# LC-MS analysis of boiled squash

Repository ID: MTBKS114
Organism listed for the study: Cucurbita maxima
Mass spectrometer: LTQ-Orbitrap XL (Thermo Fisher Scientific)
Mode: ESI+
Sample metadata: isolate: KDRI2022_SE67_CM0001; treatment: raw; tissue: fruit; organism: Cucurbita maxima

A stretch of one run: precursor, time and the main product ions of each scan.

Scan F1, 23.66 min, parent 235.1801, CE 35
(86.028 100.0);(87.128 5.0)

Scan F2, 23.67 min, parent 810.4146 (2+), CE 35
(308.234 4.4);(456.261 3.5);(626.304 2.4);(665.826 14.0);(666.587 11.6);(671.698 4.1);(680.020 77.3);(681.015 15.0);(722.439 13.4);(723.106 15.1);(727.674 4.5);(728.446 2.4);(736.325 100.0);(737.093 76.4);(780.211 2.8);(787.889 18.5);(788.795 9.3);(793.145 11.2);(794.116 5.3);(994.347 5.5);(995.504 2.8);(1065.354 11.0);(1066.376 6.5);(1164.526 32.7);(1165.545 19.5);(1166.557 6.1);(1221.526 13.8);(1222.555 7.7)

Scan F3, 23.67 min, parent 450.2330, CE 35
(134.930 9.0);(169.174 4.7);(192.795 4.0);(212.215 13.0);(213.254 10.9);(235.253 5.0);(241.276 6.7);(243.172 19.7);(253.076 73.3);(269.915 27.6);(271.149 100.0);(293.267 12.8);(294.254 7.2);(307.050 6.2);(323.190 11.8);(326.877 4.3);(348.306 8.0);(349.111 23.4);(366.810 6.0);(369.007 20.9);(372.666 8.7);(376.085 3.9);(386.180 9.4);(405.345 5.6);(415.204 5.1);(431.001 10.3);(432.436 78.8);(433.257 24.2)

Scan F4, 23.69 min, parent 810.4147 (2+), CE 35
(308.160 2.7);(456.306 2.1);(538.347 2.3);(665.857 9.3);(666.645 11.0);(679.758 36.3);(680.530 31.0);(722.381 8.8);(723.049 9.0);(727.372 3.0);(728.245 6.0);(736.109 18.7);(736.754 100.0);(788.023 17.1);(788.994 3.8);(793.095 6.5);(793.965 4.4);(994.432 4.6);(995.446 2.8);(1065.460 9.1);(1066.485 5.4);(1164.449 19.8);(1165.397 12.7);(1166.576 3.6);(1221.462 8.5);(1222.539 6.5);(1358.525 2.1)

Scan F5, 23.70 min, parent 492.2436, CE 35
(151.162 4.8);(209.188 100.0);(438.746 3.1);(457.211 3.1);(474.301 5.3);(475.220 3.5)

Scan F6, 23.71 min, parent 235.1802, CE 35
(86.063 100.0);(87.025 5.6)

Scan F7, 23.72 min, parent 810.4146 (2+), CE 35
(308.205 2.4);(665.859 9.6);(666.585 8.7);(679.812 31.3);(680.552 26.4);(722.580 13.0);(723.510 2.1);(728.145 3.6);(736.569 100.0);(737.436 12.5);(787.901 7.3);(788.588 9.0);(792.806 2.7);(793.426 4.1);(994.444 4.7);(1065.468 8.2);(1066.464 4.0);(1164.460 19.4);(1165.568 10.0);(1166.604 2.9);(1221.544 8.4);(1222.589 4.7)

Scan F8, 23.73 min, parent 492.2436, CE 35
(151.181 3.6);(167.066 5.9);(209.077 100.0);(457.274 2.6)

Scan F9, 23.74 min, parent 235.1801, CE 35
(86.035 100.0);(87.094 5.6)

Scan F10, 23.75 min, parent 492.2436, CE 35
(151.169 3.8);(167.143 6.0);(209.119 100.0)

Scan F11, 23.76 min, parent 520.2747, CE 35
(151.152 3.4);(167.041 4.9);(191.238 3.0);(209.089 100.0);(227.190 6.1);(393.400 2.0);(439.098 3.5);(457.118 5.9);(475.033 2.4)

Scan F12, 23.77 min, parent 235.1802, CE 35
(86.024 100.0);(87.134 5.8)

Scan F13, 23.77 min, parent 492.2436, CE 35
(151.121 4.5);(167.094 5.4);(209.111 100.0);(457.000 2.4)

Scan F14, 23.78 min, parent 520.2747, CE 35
(151.113 3.9);(209.100 100.0);(210.224 6.1);(227.219 3.8);(312.106 2.6);(393.267 2.4);(439.309 2.8);(457.057 6.3);(475.188 4.3)

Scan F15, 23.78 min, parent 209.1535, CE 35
(83.026 7.2);(107.039 2.9);(109.104 5.7);(123.081 3.2);(125.104 2.2);(133.103 3.2);(149.141 3.1);(151.101 79.2);(167.076 100.0);(173.117 3.2);(191.197 2.4)

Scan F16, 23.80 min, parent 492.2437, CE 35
(167.164 5.6);(209.099 100.0)

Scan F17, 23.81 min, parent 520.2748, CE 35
(167.100 6.9);(191.024 2.2);(209.081 100.0);(210.216 2.8);(227.193 4.0);(393.305 3.5);(439.013 2.5);(457.185 3.9);(475.071 4.6)

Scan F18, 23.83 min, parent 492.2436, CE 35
(151.058 4.5);(167.108 5.6);(209.147 100.0);(457.018 2.2)

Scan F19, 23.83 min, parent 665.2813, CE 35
(615.158 22.4);(616.234 2.3);(632.996 12.3);(647.056 100.0);(648.213 8.2)

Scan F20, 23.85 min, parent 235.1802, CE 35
(86.061 100.0);(87.059 5.5)

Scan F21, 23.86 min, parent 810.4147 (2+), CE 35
(308.163 2.6);(439.154 2.3);(665.969 17.9);(679.920 57.4);(722.390 11.8);(723.070 3.0);(728.177 3.8);(736.485 100.0);(788.022 19.5);(793.161 8.9);(801.813 6.6);(994.420 5.4);(1065.486 12.5);(1066.566 2.7);(1164.489 26.4);(1165.478 6.9);(1221.527 13.3);(1222.682 4.0);(1358.694 2.5)

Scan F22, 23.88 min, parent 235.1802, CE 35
(86.008 100.0);(87.060 6.5)

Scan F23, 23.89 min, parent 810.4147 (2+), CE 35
(308.083 5.7);(538.334 3.2);(555.319 3.8);(665.913 18.7);(666.704 7.8);(671.384 3.8);(679.436 8.3);(680.051 82.9);(680.957 14.3);(722.385 11.7);(723.021 12.0);(727.728 9.5);(728.508 4.9);(736.333 100.0);(737.046 87.5);(787.819 17.0);(788.708 14.7);(792.818 7.3);(793.639 9.9);(994.367 8.2);(1065.466 13.6);(1066.499 6.7);(1164.527 33.9);(1165.570 19.1);(1166.675 4.5);(1221.524 15.6);(1222.497 8.5);(1358.551 3.2)

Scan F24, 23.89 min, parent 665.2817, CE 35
(615.098 28.4);(633.054 13.7);(647.065 100.0)

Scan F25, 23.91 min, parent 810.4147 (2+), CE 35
(308.226 2.5);(666.119 15.0);(671.153 2.3);(679.996 53.4);(680.999 9.4);(722.585 14.3);(727.420 2.5);(728.079 4.7);(736.570 100.0);(737.464 9.9);(787.829 7.9);(788.580 10.8);(793.149 6.9);(794.084 4.2);(994.386 4.8);(995.381 2.6);(1065.486 8.8);(1066.484 4.1);(1164.554 19.8);(1165.543 10.9);(1166.477 3.3);(1221.536 8.3);(1222.441 4.8)

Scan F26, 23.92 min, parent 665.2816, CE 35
(615.138 28.1);(633.166 15.0);(647.104 100.0)

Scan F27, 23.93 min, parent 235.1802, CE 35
(86.060 100.0);(87.109 5.2)

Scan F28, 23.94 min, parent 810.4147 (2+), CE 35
(308.171 5.2);(439.005 3.0);(456.256 3.5);(538.241 3.0);(665.792 11.2);(666.499 12.8);(680.056 80.6);(680.994 14.9);(722.314 12.6);(722.960 14.5);(727.762 6.8);(728.635 2.9);(736.372 100.0);(737.094 75.5);(780.260 2.5);(787.798 11.0);(788.576 16.6);(792.857 4.6);(793.678 8.8);(994.383 5.8);(995.374 2.6);(1065.483 9.6);(1066.414 6.3);(1164.435 32.1);(1165.492 19.3);(1166.528 7.1);(1221.541 14.7);(1222.622 9.5)

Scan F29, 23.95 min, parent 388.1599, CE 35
(127.003 16.4);(145.070 3.6);(189.124 7.1);(213.128 32.9);(230.977 71.6);(248.276 12.8);(249.078 25.7);(266.065 7.0);(317.097 13.5);(334.936 100.0);(352.237 6.3);(352.992 12.3)

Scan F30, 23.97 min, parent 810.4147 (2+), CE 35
(308.245 2.7);(456.147 2.6);(665.865 9.0);(666.540 5.9);(679.800 32.7);(680.508 31.5);(681.531 2.5);(722.604 14.4);(723.526 2.3);(727.721 6.1);(728.348 3.0);(735.710 3.9);(736.586 100.0);(737.521 12.5);(788.069 16.2);(788.967 3.1);(792.672 3.9);(793.497 4.2);(794.169 2.9);(994.356 4.8);(1065.417 8.7);(1066.472 4.3);(1164.454 19.8);(1165.537 12.0);(1166.652 2.8);(1221.501 9.2);(1222.491 7.3)

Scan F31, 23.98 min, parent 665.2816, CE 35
(615.140 27.5);(632.557 3.8);(633.193 12.0);(647.044 100.0)

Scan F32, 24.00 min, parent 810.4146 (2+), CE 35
(308.232 5.3);(421.268 3.6);(538.225 4.5);(666.159 25.8);(680.061 90.3);(680.997 13.8);(722.404 17.3);(723.121 13.1);(727.820 9.4);(728.583 4.1);(736.283 100.0);(737.036 100.0);(780.374 3.6);(787.810 17.5);(788.603 16.7);(793.221 15.9);(794.074 5.6);(994.403 9.1);(995.428 4.4);(1065.497 15.5);(1066.454 9.2);(1164.579 34.6);(1165.474 16.7);(1166.534 6.0);(1221.506 14.8);(1222.512 11.6);(1223.510 3.6);(1358.517 3.4)

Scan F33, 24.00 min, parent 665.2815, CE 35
(614.694 3.1);(615.319 24.0);(633.076 15.7);(647.049 100.0)

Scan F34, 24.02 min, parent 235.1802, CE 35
(86.038 100.0);(87.129 5.7)

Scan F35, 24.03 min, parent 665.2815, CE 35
(615.135 22.5);(616.135 2.1);(632.254 2.2);(633.179 13.6);(647.085 100.0);(648.190 6.8)

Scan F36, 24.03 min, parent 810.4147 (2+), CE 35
(439.109 2.4);(538.380 2.0);(665.853 9.5);(666.507 4.8);(679.320 2.7);(679.976 50.1);(722.554 15.5);(727.618 4.5);(736.456 100.0);(788.049 18.5);(792.767 3.4);(793.496 6.0);(801.711 6.2);(994.404 4.7);(1065.646 9.8);(1164.515 24.0);(1165.576 6.9);(1221.552 12.8);(1222.667 3.8);(1358.632 2.1)

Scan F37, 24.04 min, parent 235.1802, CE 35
(86.037 100.0);(87.127 5.1)

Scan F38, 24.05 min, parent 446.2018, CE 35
(144.959 2.3);(163.008 10.1);(288.974 19.5);(307.165 38.4);(410.874 100.0)

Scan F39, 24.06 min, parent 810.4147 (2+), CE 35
(456.269 2.2);(665.985 14.0);(679.138 2.4);(679.935 46.2);(722.561 14.3);(727.346 2.7);(727.977 2.9);(735.507 2.2);(736.504 100.0);(787.494 3.0);(788.111 17.4);(793.101 6.5);(801.614 5.7);(994.367 4.9);(1065.447 9.1);(1066.574 2.7);(1164.438 25.2);(1165.611 7.0);(1221.473 9.4);(1222.593 2.8)

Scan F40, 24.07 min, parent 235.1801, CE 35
(86.036 100.0);(87.074 6.1)

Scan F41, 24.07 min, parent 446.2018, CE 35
(144.954 2.5);(163.031 10.0);(288.943 25.2);(306.931 55.5);(410.851 100.0);(428.692 3.6)

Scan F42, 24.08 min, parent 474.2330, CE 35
(144.950 14.9);(162.941 43.4);(198.822 2.8);(205.073 13.3);(231.065 2.5);(270.986 15.1);(288.903 54.9);(307.098 100.0);(349.185 2.7);(352.024 3.0);(391.875 7.0);(409.490 3.2);(410.951 72.6);(413.222 4.2);(455.266 7.9);(456.164 10.9);(457.373 3.7)

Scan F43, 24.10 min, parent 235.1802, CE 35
(86.062 100.0);(87.150 5.5)

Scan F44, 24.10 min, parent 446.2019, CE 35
(145.047 2.2);(163.041 10.3);(270.938 2.9);(289.118 18.5);(307.031 43.1);(410.857 100.0)

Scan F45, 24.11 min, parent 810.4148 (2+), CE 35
(308.327 2.1);(439.125 2.3);(538.106 2.4);(666.078 15.7);(671.421 2.0);(679.948 59.3);(722.454 13.0);(727.668 6.6);(735.831 4.6);(736.510 100.0);(787.999 19.5);(793.136 7.7);(801.655 6.5);(994.387 6.3);(1065.390 10.8);(1066.635 3.1);(1136.529 2.6);(1164.527 25.6);(1165.651 5.7);(1221.550 12.3);(1222.707 4.2);(1358.684 2.0)

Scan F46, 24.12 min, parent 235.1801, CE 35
(86.055 100.0);(87.154 5.1)

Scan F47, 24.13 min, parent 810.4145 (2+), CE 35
(308.262 4.4);(456.225 2.8);(666.098 24.9);(671.496 4.0);(679.768 49.7);(680.535 47.3);(722.510 16.0);(723.185 9.3);(727.658 10.3);(735.723 7.4);(736.395 100.0);(737.047 82.4);(787.796 16.8);(788.697 17.3);(792.915 4.7);(793.556 10.6);(794.743 3.4);(994.441 6.6);(995.388 3.2);(1065.451 14.9);(1066.411 6.8);(1164.490 31.2);(1165.489 19.2);(1166.557 5.8);(1221.458 12.4);(1222.498 9.4);(1223.481 3.0);(1358.552 2.7)

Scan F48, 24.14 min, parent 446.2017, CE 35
(144.936 3.7);(163.012 12.3);(271.061 4.5);(289.005 26.4);(306.325 9.1);(307.020 56.5);(410.355 15.8);(410.994 100.0);(428.084 2.6);(428.882 3.9)

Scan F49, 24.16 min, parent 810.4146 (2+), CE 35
(308.269 3.3);(456.199 2.4);(666.084 15.3);(667.049 2.6);(680.024 57.3);(680.885 8.3);(722.645 16.5);(723.500 2.5);(727.689 4.5);(735.965 9.3);(736.737 100.0);(787.909 9.9);(788.642 8.6);(793.220 5.7);(794.047 3.6);(994.417 5.1);(995.448 2.7);(1065.457 8.9);(1066.470 4.3);(1164.458 19.5);(1165.549 14.7);(1166.533 2.4);(1221.557 9.4);(1222.550 4.4);(1223.508 2.2);(1358.770 2.4)

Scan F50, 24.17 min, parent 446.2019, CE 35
(163.005 11.6);(271.079 3.6);(289.039 32.3);(306.380 10.2);(307.039 49.4);(383.157 2.2);(410.328 19.5);(411.119 100.0);(428.057 5.4);(428.809 3.3)

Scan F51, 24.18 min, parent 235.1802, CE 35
(86.078 100.0);(87.093 5.2)
